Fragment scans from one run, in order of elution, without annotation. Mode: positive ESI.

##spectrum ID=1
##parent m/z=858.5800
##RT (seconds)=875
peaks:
478.5178 <3439>
752.5923 <3696>
773.0475 <10000>
774.0862 <6961>
781.5654 <3781>
797.2646 <3588>
798.1183 <7242>
798.7869 <4537>
799.5833 <3864>
800.5059 <6233>
814.6981 <7237>
832.8459 <6817>
840.5455 <9134>
841.6102 <6156>

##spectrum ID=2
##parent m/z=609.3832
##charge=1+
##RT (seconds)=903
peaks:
225.1617 <1809>
283.0352 <1818>
363.0605 <1558>
419.3350 <5395>
475.1901 <6627>
511.1882 <1929>
521.1522 <1983>
549.1702 <9167>
551.2267 <4878>
571.0605 <1853>
573.1355 <1888>
590.6806 <3152>
591.3272 <10000>
592.3085 <2958>

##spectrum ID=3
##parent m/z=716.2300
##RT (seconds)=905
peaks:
149.0454 <569>
221.0854 <479>
223.0648 <1180>
225.0434 <413>
237.0802 <4895>
267.0005 <560>
281.0518 <2035>
285.0107 <946>
299.0623 <922>
341.0187 <4146>
355.0710 <10000>
359.0300 <2046>
371.1028 <1096>
429.0901 <2744>

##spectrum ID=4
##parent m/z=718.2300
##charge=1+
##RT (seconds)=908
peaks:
355.0903 <778>
357.0738 <935>
371.0773 <1041>
372.1198 <790>
373.1849 <994>
429.0837 <1282>
430.0925 <1392>
431.0547 <4116>
445.0836 <1587>
446.1610 <1331>
447.0967 <2812>
668.5049 <1941>
669.1876 <10000>
683.1855 <4922>

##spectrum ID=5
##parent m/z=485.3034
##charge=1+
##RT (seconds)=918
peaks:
93.9500 <3110>
123.0422 <5194>
133.0874 <3813>
164.9210 <10000>
181.0845 <8673>
195.1000 <7615>
223.0944 <4297>
242.9695 <3081>
256.2641 <8152>
325.1629 <4344>
353.1958 <5087>
385.2208 <3531>
416.0548 <3369>
425.1808 <5711>

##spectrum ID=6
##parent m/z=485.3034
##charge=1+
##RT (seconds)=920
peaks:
253.1321 <1289>
353.1696 <1559>
355.1362 <1538>
359.2419 <2254>
397.2578 <2665>
401.0632 <2087>
425.0647 <10000>
427.1800 <3178>
443.1461 <1433>
449.3045 <1580>
466.4586 <2996>
467.3385 <8161>
468.3455 <4354>
476.8656 <2134>

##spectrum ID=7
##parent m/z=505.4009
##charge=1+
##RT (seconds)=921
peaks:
265.1546 <1156>
276.1792 <1310>
402.7672 <1121>
417.0132 <1490>
419.9062 <953>
420.9137 <1410>
431.2458 <1198>
447.1874 <3669>
461.2659 <1544>
487.2550 <10000>
488.1997 <2896>
496.9021 <8950>
497.5125 <2578>
498.1185 <1097>

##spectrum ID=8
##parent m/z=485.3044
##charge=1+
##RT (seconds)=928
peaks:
123.0415 <7697>
133.0871 <6420>
164.9207 <9243>
165.0913 <5886>
181.0843 <10000>
195.0996 <7587>
256.2658 <7355>
320.8480 <4859>
325.1631 <4902>
329.1740 <9175>
330.1772 <9175>
344.1931 <9114>
353.1931 <6646>
376.1463 <5296>

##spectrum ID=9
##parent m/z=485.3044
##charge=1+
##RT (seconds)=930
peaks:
295.1522 <1667>
297.1511 <2211>
355.1274 <2043>
359.2543 <3788>
397.1901 <3462>
401.0731 <1824>
411.2088 <2537>
425.0798 <10000>
427.1635 <4551>
441.3306 <2153>
467.3344 <9767>
468.2292 <5565>
476.3259 <1742>
477.0263 <2267>

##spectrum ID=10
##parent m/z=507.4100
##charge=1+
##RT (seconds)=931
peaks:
173.9514 <6178>
225.0088 <1977>
240.9382 <5816>
243.0178 <4230>
271.0532 <1562>
343.0168 <3289>
351.9550 <2606>
357.1482 <3480>
371.1627 <2156>
424.9843 <2766>
447.1576 <1578>
460.9477 <1750>
488.9497 <10000>
489.9558 <2153>

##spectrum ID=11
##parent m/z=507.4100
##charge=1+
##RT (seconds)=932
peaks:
357.1378 <1249>
395.0959 <2264>
419.2612 <1957>
422.0099 <1198>
422.8232 <1226>
447.2241 <6008>
448.2344 <2133>
449.1728 <3122>
463.2127 <1575>
464.3593 <1213>
471.3065 <1764>
489.2018 <10000>
490.1608 <3147>
499.0521 <1821>

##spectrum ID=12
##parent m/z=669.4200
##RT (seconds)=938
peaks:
311.3695 <970>
469.2508 <738>
481.2568 <828>
483.1472 <753>
539.2756 <1062>
584.1818 <1978>
609.2091 <3336>
610.8040 <1409>
611.4755 <10000>
613.3591 <1176>
625.2341 <926>
633.3751 <826>
651.2407 <3906>
652.5027 <1053>

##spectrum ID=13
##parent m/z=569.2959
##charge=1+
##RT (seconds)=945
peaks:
401.1079 <1948>
457.1709 <10000>
513.2336 <1379>

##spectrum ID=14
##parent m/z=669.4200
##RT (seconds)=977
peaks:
139.0363 <417>
143.9766 <407>
191.9611 <445>
226.8688 <417>
439.5066 <448>
451.7239 <468>
499.2396 <6577>
500.2441 <1722>
507.2427 <424>
555.3044 <10000>
556.3080 <3945>
582.2469 <466>
611.3674 <5327>
612.3704 <2483>

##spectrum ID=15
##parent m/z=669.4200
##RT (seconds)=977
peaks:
388.4155 <213>
409.2182 <308>
439.2980 <372>
519.1739 <277>
584.0939 <208>
585.1656 <208>
609.1393 <793>
611.3766 <10000>
612.4017 <290>
613.3315 <413>
624.8063 <286>
633.5276 <334>
651.4916 <523>
652.4962 <480>

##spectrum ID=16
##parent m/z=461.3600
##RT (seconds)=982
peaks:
83.0876 <495>
85.0967 <3406>
97.1175 <215>
99.0761 <3733>
113.1258 <781>
141.0880 <7397>
149.0777 <679>
155.1292 <7153>
167.1682 <313>
289.0916 <10000>
303.0927 <8564>
303.7501 <187>
307.1366 <3774>
321.2017 <2529>

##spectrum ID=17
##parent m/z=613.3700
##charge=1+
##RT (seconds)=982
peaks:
443.1783 <149>
444.1823 <776>
445.1849 <1027>
499.2418 <522>
500.2448 <4800>
501.2480 <10000>
556.3082 <542>
557.3104 <2705>
613.3738 <268>

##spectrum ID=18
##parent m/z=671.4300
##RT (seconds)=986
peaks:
410.9097 <490>
541.3613 <583>
553.3912 <565>
556.4299 <755>
586.1114 <1598>
589.1852 <702>
611.2805 <3767>
612.3777 <10000>
613.4399 <3456>
615.3863 <962>
633.4212 <478>
635.2764 <573>
653.4665 <3160>
654.5264 <2211>

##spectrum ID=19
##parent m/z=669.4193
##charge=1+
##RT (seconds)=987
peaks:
381.2055 <1434>
455.0954 <1032>
509.3429 <1171>
562.9396 <905>
567.3489 <850>
572.1247 <961>
586.2020 <850>
609.3531 <1640>
611.3392 <10000>
613.3345 <1441>
633.9739 <801>
637.4072 <817>
651.5314 <1806>
652.2178 <926>

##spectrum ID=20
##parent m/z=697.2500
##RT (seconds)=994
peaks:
309.1296 <1738>
567.2526 <2329>
599.6149 <1714>
609.2415 <2203>
636.5199 <2555>
637.2072 <3625>
638.8074 <3665>
639.4874 <1881>
653.1439 <4305>
654.3735 <1666>
661.1749 <1479>
678.4644 <2378>
679.5399 <10000>
680.4562 <7418>

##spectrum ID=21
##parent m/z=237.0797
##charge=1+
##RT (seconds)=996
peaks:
104.1055 <5191>
105.1270 <699>
109.0596 <1403>
123.1281 <673>
152.1146 <1371>
153.0188 <698>
177.1505 <2809>
179.1388 <1830>
181.1657 <685>
191.1093 <1080>
195.2328 <1137>
209.1581 <872>
219.1690 <10000>
220.2008 <971>

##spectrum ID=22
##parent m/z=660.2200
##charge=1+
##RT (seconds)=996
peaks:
163.0608 <599>
164.0610 <228>
165.0571 <365>
237.0802 <9072>
238.0808 <5078>
239.0767 <10000>
240.0777 <2202>
241.0734 <1322>
283.0451 <162>
311.0976 <334>
312.0994 <292>
313.0961 <687>
314.0976 <245>
315.0975 <195>

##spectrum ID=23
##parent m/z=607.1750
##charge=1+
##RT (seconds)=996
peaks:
149.0454 <1913>
163.0611 <10000>
181.0716 <1497>
207.0332 <752>
221.0850 <831>
225.0438 <1676>
237.0802 <5835>
281.0522 <3154>
299.0628 <1776>
311.0992 <2145>
341.0185 <695>
355.0714 <439>
359.0308 <450>
495.2672 <699>

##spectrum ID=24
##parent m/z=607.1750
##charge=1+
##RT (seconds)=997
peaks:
132.9900 <726>
162.9922 <7729>
181.0493 <555>
206.9819 <378>
237.0423 <10000>
311.0513 <8701>
355.0541 <394>
385.0560 <8882>
477.2794 <392>
547.0511 <640>
549.2336 <516>
551.2896 <3069>
588.5772 <729>
589.3646 <1033>

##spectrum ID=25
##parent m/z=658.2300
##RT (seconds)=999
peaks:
163.0611 <600>
165.0570 <154>
181.0723 <127>
237.0801 <10000>
238.0808 <3052>
239.0766 <4172>
311.0983 <628>
312.1004 <267>
313.0957 <405>

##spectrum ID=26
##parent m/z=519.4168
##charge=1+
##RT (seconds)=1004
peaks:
311.3892 <1308>
387.1619 <2499>
389.3774 <1085>
431.3368 <1795>
433.7600 <2677>
434.9929 <2563>
445.2472 <1476>
459.1712 <5295>
461.2686 <5364>
475.2474 <1998>
484.3236 <1269>
501.3240 <10000>
502.2969 <4090>
510.9543 <1198>

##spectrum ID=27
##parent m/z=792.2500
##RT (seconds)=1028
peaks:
281.0043 <985>
355.1817 <1015>
430.2634 <1070>
431.0634 <1970>
447.1317 <1040>
503.2018 <1570>
504.2250 <1522>
505.1567 <4368>
707.1385 <1288>
742.5466 <3237>
743.3249 <10000>
757.3145 <3223>
760.7228 <1990>
774.1536 <1686>

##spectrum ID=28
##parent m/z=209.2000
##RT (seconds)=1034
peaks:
123.0976 <277>
135.1057 <422>
137.1823 <174>
139.1502 <2449>
149.0382 <4761>
151.1732 <541>
153.2007 <725>
163.1933 <789>
166.1799 <681>
167.0607 <3931>
168.0027 <256>
182.1827 <4548>
191.1392 <10000>
192.2240 <717>

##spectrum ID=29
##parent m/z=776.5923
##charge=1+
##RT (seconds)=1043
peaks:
133.0855 <844>
140.0715 <566>
155.0487 <530>
184.0731 <1772>
260.2268 <528>
302.1024 <562>
330.9674 <520>
440.7971 <593>
448.2835 <10000>
492.3485 <4053>
494.3834 <581>
540.7449 <583>
629.8522 <554>
723.6259 <542>

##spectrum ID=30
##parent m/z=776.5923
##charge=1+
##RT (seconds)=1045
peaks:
448.2467 <10000>
492.3987 <3137>
591.2717 <1149>
691.5516 <456>
700.8832 <504>
716.3580 <925>
717.4696 <718>
718.6327 <2483>
740.6031 <1656>
741.6160 <983>
742.5151 <636>
757.7623 <480>
758.6882 <1235>
759.6069 <4922>

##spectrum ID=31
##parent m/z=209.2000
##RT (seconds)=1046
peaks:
113.0982 <539>
124.1391 <471>
135.0791 <550>
139.1657 <2771>
149.0161 <7319>
151.1617 <503>
152.1993 <1454>
153.1989 <729>
165.1803 <548>
167.0966 <4077>
173.1663 <435>
182.2126 <4277>
191.0673 <10000>
192.1363 <705>

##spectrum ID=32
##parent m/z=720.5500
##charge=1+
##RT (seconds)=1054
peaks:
184.0459 <10000>
185.0164 <3030>
186.0434 <1294>
591.1710 <238>
635.1557 <764>
636.1861 <436>
660.2757 <547>
661.2892 <403>
662.6635 <446>
676.6499 <236>
677.2505 <201>
684.7721 <411>
702.5574 <620>
703.4293 <405>

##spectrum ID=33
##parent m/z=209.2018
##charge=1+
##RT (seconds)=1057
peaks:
100.1384 <830>
113.1074 <247>
123.1521 <435>
125.1306 <299>
135.0946 <590>
139.1669 <2869>
149.1472 <5557>
151.0725 <427>
153.1730 <964>
163.2118 <490>
167.1958 <4802>
177.1158 <433>
181.0752 <427>
191.0681 <10000>

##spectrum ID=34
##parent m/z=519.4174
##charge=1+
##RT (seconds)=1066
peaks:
311.3867 <1449>
434.1397 <1639>
435.0759 <2666>
459.0825 <3777>
460.1066 <1825>
461.2210 <4303>
462.3003 <1650>
463.4065 <1250>
475.3083 <1402>
484.4435 <1300>
501.4153 <10000>
502.3174 <2084>
510.9163 <1940>
513.5494 <1436>

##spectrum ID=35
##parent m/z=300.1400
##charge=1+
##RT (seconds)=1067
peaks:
152.1162 <70>
169.1220 <74>
206.0206 <52>
225.0404 <54>
240.2215 <189>
240.9509 <119>
254.1894 <79>
264.1977 <126>
265.1885 <68>
273.2276 <74>
282.1900 <582>
283.2229 <1667>
300.1431 <10000>

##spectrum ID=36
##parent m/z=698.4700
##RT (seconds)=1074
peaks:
120.9665 <3257>
145.9983 <373>
164.0090 <9424>
209.1910 <156>
385.1768 <645>
429.2386 <302>
447.2502 <247>
535.4742 <7744>
557.4561 <10000>
575.4666 <382>
655.4327 <4932>
698.4752 <2151>

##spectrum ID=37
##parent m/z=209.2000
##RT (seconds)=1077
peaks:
83.0423 <383>
124.1566 <778>
139.1063 <3040>
149.0098 <6323>
151.1831 <616>
152.1708 <2808>
153.1588 <1035>
163.1094 <632>
167.0722 <3762>
168.1096 <388>
173.0620 <418>
182.1998 <4712>
191.0856 <10000>
192.2240 <731>

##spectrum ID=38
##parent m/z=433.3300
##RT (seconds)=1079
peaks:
85.1073 <4744>
99.0549 <1919>
127.0833 <6870>
141.0791 <7788>
149.0215 <2429>
275.0971 <9673>
289.1044 <10000>
293.1224 <2319>
307.2159 <2053>
320.8676 <727>
322.9202 <818>
373.3201 <507>
415.2831 <1813>
416.2328 <1802>

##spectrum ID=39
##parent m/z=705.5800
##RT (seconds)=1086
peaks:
125.0000 <201>
184.0739 <10000>
185.0775 <2612>
186.0782 <1145>

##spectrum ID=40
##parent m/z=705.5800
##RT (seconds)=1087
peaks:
184.0729 <10000>
185.0622 <3057>
186.0214 <1093>
686.6045 <218>
687.5917 <1423>

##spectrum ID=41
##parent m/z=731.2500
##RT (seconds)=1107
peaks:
125.0002 <173>
184.0739 <10000>
185.0774 <1353>
237.0801 <1553>
238.0807 <469>

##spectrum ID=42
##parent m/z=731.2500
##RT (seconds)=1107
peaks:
184.0868 <1964>
185.0796 <348>
237.0851 <912>
238.0661 <404>
311.1684 <153>
681.2311 <1846>
682.2073 <10000>
712.6175 <296>

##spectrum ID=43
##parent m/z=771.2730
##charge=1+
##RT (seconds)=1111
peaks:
587.4799 <383>
588.4931 <135>
643.2816 <134>
711.4209 <10000>
712.4258 <5957>
713.0894 <263>
753.6135 <186>

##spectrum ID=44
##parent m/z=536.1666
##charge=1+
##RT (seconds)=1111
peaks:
147.0664 <1531>
149.0456 <4290>
167.0561 <439>
221.0854 <1317>
223.0647 <995>
239.0961 <333>
281.0525 <10000>
299.0630 <5732>
326.9673 <1259>
341.0193 <1566>
344.9780 <1427>
355.0713 <296>
359.0304 <945>
415.0388 <4805>

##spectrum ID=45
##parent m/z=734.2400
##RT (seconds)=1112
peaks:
184.0505 <7734>
185.0632 <1403>
186.0553 <133>
237.0792 <354>
238.0943 <199>
239.0884 <421>
240.0742 <102>
683.6036 <222>
685.1406 <10000>

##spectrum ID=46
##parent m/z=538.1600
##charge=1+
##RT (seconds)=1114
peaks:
147.0662 <2883>
149.0454 <7056>
151.0420 <1931>
281.0522 <8774>
282.0525 <3892>
283.0494 <10000>
299.0625 <5122>
300.0630 <2449>
301.0601 <6084>
328.9641 <1813>
343.0166 <2012>
346.9758 <2158>
416.0386 <1427>
417.0360 <8745>

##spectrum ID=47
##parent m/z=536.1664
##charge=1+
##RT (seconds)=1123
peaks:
147.0662 <1519>
149.0454 <4314>
167.0559 <450>
221.0851 <1294>
223.0647 <1013>
225.0437 <282>
239.0957 <333>
281.0522 <10000>
299.0627 <5737>
326.9669 <1186>
341.0190 <1580>
344.9775 <1401>
359.0295 <840>
415.0383 <4663>

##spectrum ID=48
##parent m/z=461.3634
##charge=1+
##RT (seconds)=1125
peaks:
83.0469 <676>
85.0948 <3489>
99.0967 <4451>
113.0834 <869>
141.0790 <8271>
149.0877 <848>
155.1111 <6147>
289.0816 <10000>
303.0957 <8682>
307.1597 <3840>
321.1915 <3159>
443.2821 <776>
452.8772 <577>
461.3690 <1702>

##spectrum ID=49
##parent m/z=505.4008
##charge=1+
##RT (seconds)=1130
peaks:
283.1739 <660>
299.2725 <501>
417.4501 <587>
443.4590 <497>
445.2602 <1729>
445.9840 <623>
447.1801 <2113>
470.4149 <645>
486.6776 <521>
487.3839 <3511>
488.2926 <2695>
496.8047 <4404>
497.4276 <2424>
505.4049 <10000>

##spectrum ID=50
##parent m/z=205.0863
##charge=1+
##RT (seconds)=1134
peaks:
143.9535 <786>
145.1031 <930>
159.1181 <1615>
163.1116 <2147>
173.0953 <660>
177.1299 <1187>
184.0737 <796>
187.1116 <1031>
205.0872 <10000>

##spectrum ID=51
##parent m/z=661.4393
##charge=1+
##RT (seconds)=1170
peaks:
437.1883 <178>
493.2519 <2335>
549.3147 <8262>
605.3776 <10000>
661.4394 <4766>

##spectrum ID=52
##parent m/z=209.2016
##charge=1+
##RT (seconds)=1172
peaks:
123.1542 <404>
135.1332 <332>
139.1592 <2761>
149.0333 <5625>
151.1368 <558>
152.1109 <1902>
153.1652 <733>
163.1590 <657>
167.0632 <3564>
173.1429 <428>
181.2142 <573>
182.1858 <4714>
191.0545 <10000>
192.2066 <1098>

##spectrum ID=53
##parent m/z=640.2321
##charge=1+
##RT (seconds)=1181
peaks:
237.0235 <10000>
283.1573 <640>
311.0344 <1952>
355.0917 <430>
371.0796 <1515>
385.0633 <677>
445.1120 <289>
459.1483 <545>
519.1325 <383>
555.1756 <677>
580.3435 <385>
582.2264 <303>
622.5033 <717>
623.4619 <4673>

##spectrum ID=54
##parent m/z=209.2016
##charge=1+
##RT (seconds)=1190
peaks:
121.1057 <575>
124.1345 <853>
135.1431 <677>
149.0525 <6987>
151.0723 <1120>
152.1339 <2306>
163.1400 <581>
166.1941 <494>
167.0852 <4678>
168.0847 <492>
173.1306 <510>
181.1829 <606>
191.0898 <10000>
192.1471 <1371>

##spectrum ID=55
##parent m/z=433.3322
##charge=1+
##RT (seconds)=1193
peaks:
85.0635 <3970>
99.0423 <1678>
127.0782 <5967>
141.0955 <7134>
149.0453 <2300>
275.0804 <10000>
289.1077 <8247>
293.1755 <2634>
307.0890 <2175>
320.9685 <1062>
322.8973 <1049>
373.0977 <684>
415.3859 <3013>
416.2238 <2212>

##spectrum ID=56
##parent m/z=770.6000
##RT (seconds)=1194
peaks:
184.0393 <10000>
185.0424 <2981>
186.1050 <1074>
629.5827 <826>
646.5465 <1131>
685.2863 <770>
710.4030 <687>
711.5970 <1240>
712.7725 <306>
727.3563 <596>
734.4344 <341>
752.4189 <875>
753.1768 <563>
761.6201 <1074>

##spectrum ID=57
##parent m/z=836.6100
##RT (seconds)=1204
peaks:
184.0536 <10000>
185.0450 <1603>
186.0486 <656>
478.3389 <1284>
479.3478 <1283>
525.5542 <101>
579.2781 <1041>
580.2607 <1494>
756.6863 <140>
773.5712 <114>
776.5092 <297>

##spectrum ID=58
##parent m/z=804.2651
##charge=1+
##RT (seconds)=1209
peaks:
207.0228 <118>
237.0703 <1747>
311.0652 <220>
355.0539 <116>
371.0961 <143>
385.0875 <111>
459.1129 <156>
533.1190 <258>
754.5679 <1473>
755.2500 <10000>

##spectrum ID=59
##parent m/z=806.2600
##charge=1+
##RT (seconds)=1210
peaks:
163.0611 <270>
207.0687 <147>
223.0650 <254>
237.0801 <10000>
238.0807 <2688>
239.0766 <2588>
311.0987 <572>
312.0996 <261>
313.0962 <281>
472.2582 <118>

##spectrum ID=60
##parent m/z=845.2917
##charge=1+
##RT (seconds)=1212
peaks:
478.2134 <5134>
479.3625 <2025>
504.3484 <10000>
505.4091 <2553>
506.4141 <1572>
704.4308 <1816>
760.6687 <2378>
783.9874 <1935>
784.6209 <9534>
785.6205 <7272>
786.5561 <1311>
798.5652 <1385>
815.2501 <1528>
828.0368 <1302>

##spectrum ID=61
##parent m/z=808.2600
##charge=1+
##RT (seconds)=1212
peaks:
146.9822 <534>
163.0609 <324>
223.0663 <155>
224.0647 <155>
237.0802 <10000>
238.0808 <4285>
239.0768 <6792>
240.0777 <1181>
241.0732 <481>
311.0985 <452>
312.0992 <321>
313.0970 <578>
478.3310 <174>
599.4965 <244>

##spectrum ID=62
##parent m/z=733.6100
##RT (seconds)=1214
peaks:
125.0001 <276>
184.0738 <10000>
185.0773 <2373>
186.0780 <1053>

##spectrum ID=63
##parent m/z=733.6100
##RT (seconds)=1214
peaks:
184.0383 <10000>
185.0378 <2844>
186.0637 <958>
714.7531 <319>
715.6378 <1304>
716.6082 <127>

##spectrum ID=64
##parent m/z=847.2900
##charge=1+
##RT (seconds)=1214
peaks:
478.4472 <4648>
504.3870 <3378>
505.3948 <2478>
549.2737 <2770>
633.0381 <2220>
706.5077 <2918>
719.2883 <4872>
719.9730 <4921>
753.7487 <3523>
775.4785 <2272>
782.6421 <2877>
786.5063 <5010>
787.6501 <10000>
816.9284 <6247>

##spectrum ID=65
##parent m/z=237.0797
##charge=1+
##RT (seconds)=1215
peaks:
104.0475 <4487>
109.0990 <714>
153.1324 <512>
167.1876 <519>
171.1961 <757>
177.0990 <1574>
178.9890 <1682>
191.1232 <1060>
193.1096 <458>
195.1106 <674>
201.1313 <1005>
209.2625 <702>
219.0415 <10000>
220.0984 <702>

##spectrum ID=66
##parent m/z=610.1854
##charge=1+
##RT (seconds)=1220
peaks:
147.0661 <540>
149.0453 <1617>
221.0850 <3643>
239.0958 <926>
266.9998 <1672>
281.0522 <2435>
285.0107 <2644>
299.0625 <1381>
326.9665 <382>
344.9778 <428>
355.0710 <10000>
400.9857 <1970>
415.0381 <1069>
418.9966 <467>

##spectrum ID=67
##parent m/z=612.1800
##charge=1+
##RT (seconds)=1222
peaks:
221.1593 <379>
223.0762 <282>
281.0811 <384>
282.1532 <193>
283.0858 <416>
355.0729 <5371>
356.0905 <3667>
357.0690 <10000>
371.1545 <269>
372.1187 <231>
373.0897 <545>
579.1744 <953>
594.1976 <177>
595.2450 <830>

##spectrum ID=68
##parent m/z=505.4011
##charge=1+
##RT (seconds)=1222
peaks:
163.0152 <3084>
171.8791 <2079>
177.9893 <2753>
200.7861 <2914>
212.9309 <3037>
345.1441 <2408>
446.2781 <10000>
462.4055 <2508>

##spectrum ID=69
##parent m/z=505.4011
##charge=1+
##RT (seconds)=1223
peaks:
255.2814 <552>
355.7044 <490>
361.3542 <568>
381.3089 <391>
417.2413 <708>
445.3631 <2651>
446.3730 <2108>
447.2212 <1358>
460.3094 <393>
470.2867 <797>
475.9919 <391>
487.4501 <4608>
488.4633 <2626>
497.0529 <10000>

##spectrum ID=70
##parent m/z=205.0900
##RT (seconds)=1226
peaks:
56.9628 <164>
97.0828 <193>
109.1101 <320>
119.1339 <424>
123.1420 <150>
134.1047 <205>
145.0977 <1401>
147.0947 <791>
148.1959 <148>
149.0370 <10000>
163.2013 <2025>
164.0802 <2061>
177.1706 <1488>
187.1669 <2859>

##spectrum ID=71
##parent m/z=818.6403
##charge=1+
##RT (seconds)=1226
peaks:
125.0005 <606>
163.0160 <329>
184.0738 <10000>
478.3284 <863>
504.3457 <4778>
505.3495 <1486>
506.3580 <1627>
507.3612 <894>
526.3289 <1974>
527.3330 <1262>
604.5464 <381>
635.5502 <395>
666.2833 <385>
740.5308 <403>

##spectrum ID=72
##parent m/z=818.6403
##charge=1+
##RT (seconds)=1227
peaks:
184.1180 <1919>
504.3737 <7227>
505.4053 <2708>
506.3298 <3953>
507.3519 <1639>
526.3627 <1697>
665.8571 <1771>
675.8003 <4231>
676.7876 <10000>
677.5884 <8774>
758.6011 <1567>
759.5032 <3384>
800.6113 <1959>
801.5743 <2798>

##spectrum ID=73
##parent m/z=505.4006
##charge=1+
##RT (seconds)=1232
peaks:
138.8793 <1765>
245.9283 <1981>
323.1631 <1821>
340.8456 <1781>
372.6743 <2053>
396.0421 <1915>
447.2886 <10000>
482.3821 <2158>

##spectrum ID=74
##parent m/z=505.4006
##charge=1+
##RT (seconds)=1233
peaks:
235.0962 <662>
357.3297 <411>
421.2894 <714>
424.9821 <1005>
443.1990 <471>
445.2345 <1688>
446.4386 <642>
447.3160 <3589>
449.4733 <449>
474.6674 <706>
487.3657 <2177>
488.2596 <2042>
497.0188 <10000>
499.2191 <580>

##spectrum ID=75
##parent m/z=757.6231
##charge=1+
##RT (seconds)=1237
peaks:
183.9896 <10000>
281.1386 <187>
503.0899 <236>
572.3585 <109>
573.6582 <138>
633.5621 <270>
697.4109 <858>
698.4711 <803>
699.2873 <190>
714.5758 <213>
739.4854 <2024>
740.3795 <258>

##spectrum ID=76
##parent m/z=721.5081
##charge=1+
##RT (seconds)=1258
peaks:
197.0853 <1723>
357.1915 <1866>
439.3425 <4188>
465.4792 <2253>
574.6522 <1498>
589.8997 <4424>
591.3202 <2392>
606.3243 <2912>
617.4821 <2096>
636.3633 <2175>
647.4413 <1635>
663.3296 <5694>
683.5441 <1775>
703.3923 <10000>

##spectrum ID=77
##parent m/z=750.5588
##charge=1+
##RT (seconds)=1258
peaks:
124.9619 <153>
124.9993 <235>
166.0585 <154>
179.1224 <166>
184.0739 <10000>
185.0774 <2487>
186.0788 <738>
304.3575 <152>
495.2618 <302>
511.3057 <173>
551.3283 <328>
560.9028 <156>
607.3970 <275>
626.5194 <167>

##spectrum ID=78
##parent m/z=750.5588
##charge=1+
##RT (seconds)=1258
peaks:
184.0386 <10000>
185.1060 <1991>
186.0894 <547>
364.2798 <601>
625.5899 <583>
626.5187 <1278>
663.4641 <3572>
664.4968 <596>
665.2984 <665>
690.4739 <452>
707.4507 <387>
715.5889 <429>
732.3672 <1735>
733.4356 <1207>

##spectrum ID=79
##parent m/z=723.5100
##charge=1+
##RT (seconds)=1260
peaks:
291.0563 <201>
549.4157 <274>
593.3448 <336>
599.6319 <927>
604.7830 <294>
607.3896 <295>
608.4370 <817>
663.4670 <6152>
664.4793 <10000>
665.5106 <461>
704.6730 <487>
705.5286 <2832>
706.5104 <3735>
723.5015 <3501>

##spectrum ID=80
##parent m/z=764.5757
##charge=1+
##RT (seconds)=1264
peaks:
102.1278 <10000>
147.8577 <183>
156.0343 <168>
156.1244 <154>
184.0736 <1575>
185.0784 <245>
191.8318 <175>
389.6535 <170>
438.9050 <185>
551.3162 <268>
634.9673 <166>
658.7374 <168>
723.4160 <152>
746.4235 <597>

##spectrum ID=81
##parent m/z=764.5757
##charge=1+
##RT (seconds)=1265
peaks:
184.0285 <3316>
378.3229 <2305>
493.4464 <1384>
500.4067 <1902>
663.5262 <5225>
679.2897 <1985>
704.5879 <3109>
706.3238 <2583>
728.5735 <3601>
734.7520 <1576>
745.7624 <2611>
746.6078 <10000>
747.6103 <6597>
755.6176 <1363>

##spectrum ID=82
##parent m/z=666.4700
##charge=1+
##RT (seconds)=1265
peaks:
283.2639 <236>
309.2771 <198>
440.2078 <735>
441.2107 <1368>
442.2130 <971>
495.2705 <260>
496.2711 <3276>
497.2738 <10000>
498.2767 <9888>
552.3329 <979>
553.3360 <5298>
554.3388 <9062>
609.3959 <947>
610.4021 <3218>

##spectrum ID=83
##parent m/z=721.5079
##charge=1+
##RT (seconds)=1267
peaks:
184.1975 <9263>
185.1409 <5314>
450.0391 <5275>
493.3617 <3010>
522.5413 <3127>
553.4878 <3038>
578.2875 <3329>
606.1998 <3114>
636.7131 <3884>
661.5472 <4541>
663.5929 <6217>
703.2613 <8153>
703.8734 <6373>
704.7306 <10000>

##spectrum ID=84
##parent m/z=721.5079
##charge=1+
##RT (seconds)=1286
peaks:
124.9999 <243>
159.0565 <154>
161.8229 <159>
184.0738 <10000>
185.0771 <978>
195.0069 <156>
284.7801 <174>
306.6972 <171>
321.0112 <187>
331.8445 <168>
477.9616 <154>
533.4390 <153>
534.7500 <187>
636.4330 <166>

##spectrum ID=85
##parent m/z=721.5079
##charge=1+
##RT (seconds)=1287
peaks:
184.0467 <10000>
387.1915 <830>
591.4507 <958>
592.9984 <1190>
636.5599 <1874>
660.8981 <1024>
661.5714 <2432>
663.2525 <1862>
665.5678 <905>
683.8818 <901>
685.9985 <1396>
702.6620 <782>
703.5282 <5431>
704.5188 <1653>

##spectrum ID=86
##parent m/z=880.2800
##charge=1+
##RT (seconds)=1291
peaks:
163.0611 <452>
207.0688 <239>
223.0645 <407>
225.0468 <115>
237.0801 <10000>
238.0807 <2595>
239.0767 <2253>
281.0519 <139>
311.0988 <594>
312.1004 <211>
313.0964 <244>

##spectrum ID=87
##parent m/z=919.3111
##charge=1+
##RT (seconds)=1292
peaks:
310.2863 <2961>
492.3788 <2239>
768.6696 <2745>
769.5917 <2594>
818.6335 <5691>
833.7858 <6401>
834.7313 <10000>
858.6171 <3112>
859.5231 <3465>
860.6062 <3905>
861.5400 <2848>
883.4996 <3382>
900.9314 <6219>
901.7680 <2636>

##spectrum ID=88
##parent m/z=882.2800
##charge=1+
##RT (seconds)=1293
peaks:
163.0610 <531>
165.0572 <196>
207.0724 <156>
223.0648 <370>
224.0634 <143>
225.0599 <208>
237.0802 <10000>
238.0808 <4634>
239.0767 <5859>
240.0780 <1136>
241.0728 <392>
311.0988 <379>
312.1011 <340>
313.0966 <367>

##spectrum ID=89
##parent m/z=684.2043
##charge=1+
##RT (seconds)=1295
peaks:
149.0455 <2542>
207.0332 <932>
221.0853 <4248>
225.0438 <2344>
239.0960 <1139>
267.0000 <887>
281.0523 <1814>
285.0109 <1564>
299.0629 <1005>
341.0191 <10000>
355.0713 <6001>
359.0300 <6118>
400.9860 <1543>
429.0904 <3640>

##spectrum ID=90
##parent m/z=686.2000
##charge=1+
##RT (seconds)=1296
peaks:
149.0455 <4122>
221.0853 <5859>
225.0438 <3417>
341.0188 <8423>
342.0195 <4855>
343.0168 <10000>
355.0711 <4661>
356.0723 <2723>
357.0691 <5956>
359.0301 <4989>
360.0301 <3110>
361.0274 <5818>
429.0897 <2333>
431.0883 <4301>

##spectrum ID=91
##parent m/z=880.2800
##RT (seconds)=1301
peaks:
163.0612 <449>
207.0674 <167>
223.0637 <239>
237.0800 <10000>
238.0805 <2703>
239.0764 <2241>
311.0993 <513>
312.0998 <205>
313.0964 <223>

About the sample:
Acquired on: LTQ Velos ETD
Method: LC-MS/MS lipidomics, positive mode
Run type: pooled QC
Study: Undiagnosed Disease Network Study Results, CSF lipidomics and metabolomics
